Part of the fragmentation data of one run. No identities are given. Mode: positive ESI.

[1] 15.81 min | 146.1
| m/z | rel. int. |
|---|---|
| 59.9 | 999 |
| 146.0 | 446 |

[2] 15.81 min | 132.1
| m/z | rel. int. |
|---|---|
| 62.9 | 999 |
| 103.9 | 193 |

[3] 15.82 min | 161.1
| m/z | rel. int. |
|---|---|
| 65.0 | 338 |
| 84.9 | 386 |
| 91.0 | 999 |
| 161.1 | 798 |

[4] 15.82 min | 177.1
| m/z | rel. int. |
|---|---|
| 149.0 | 999 |

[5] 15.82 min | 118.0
| m/z | rel. int. |
|---|---|
| 55.9 | 57 |
| 58.0 | 846 |
| 59.9 | 415 |
| 118.0 | 999 |
| 118.1 | 83 |

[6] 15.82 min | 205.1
| m/z | rel. int. |
|---|---|
| 65.0 | 338 |
| 91.0 | 999 |
| 149.0 | 767 |

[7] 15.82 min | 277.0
| m/z | rel. int. |
|---|---|
| 57.0 | 295 |
| 79.0 | 637 |
| 235.1 | 999 |
| 259.0 | 839 |

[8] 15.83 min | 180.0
| m/z | rel. int. |
|---|---|
| 110.0 | 138 |
| 159.5 | 999 |

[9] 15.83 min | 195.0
| m/z | rel. int. |
|---|---|
| 51.0 | 207 |
| 51.0 | 64 |
| 55.0 | 248 |
| 65.0 | 485 |
| 77.0 | 997 |
| 79.0 | 40 |
| 93.0 | 129 |
| 95.0 | 999 |
| 97.0 | 44 |
| 108.0 | 46 |
| 121.0 | 196 |
| 139.0 | 210 |
| 149.0 | 109 |
| 149.0 | 109 |
| 167.0 | 835 |

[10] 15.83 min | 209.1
| m/z | rel. int. |
|---|---|
| 79.0 | 656 |
| 103.0 | 999 |

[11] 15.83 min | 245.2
| m/z | rel. int. |
|---|---|
| 55.0 | 141 |
| 67.0 | 545 |
| 71.1 | 160 |
| 77.0 | 209 |
| 79.0 | 656 |
| 79.0 | 85 |
| 81.0 | 471 |
| 91.0 | 999 |
| 93.0 | 138 |
| 95.0 | 116 |
| 95.0 | 464 |
| 103.0 | 169 |
| 105.0 | 293 |
| 119.0 | 675 |
| 121.0 | 105 |
| 161.1 | 242 |
| 163.1 | 182 |
| 175.1 | 283 |

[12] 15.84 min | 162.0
| m/z | rel. int. |
|---|---|
| 130.0 | 314 |
| 146.0 | 999 |

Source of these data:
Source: Homo sapiens
MS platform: ABI Sciex 5600 TripleTOF
Material: serum
Treatment: standardized isocaloric diet
Time: 4 weeks on diet
Method: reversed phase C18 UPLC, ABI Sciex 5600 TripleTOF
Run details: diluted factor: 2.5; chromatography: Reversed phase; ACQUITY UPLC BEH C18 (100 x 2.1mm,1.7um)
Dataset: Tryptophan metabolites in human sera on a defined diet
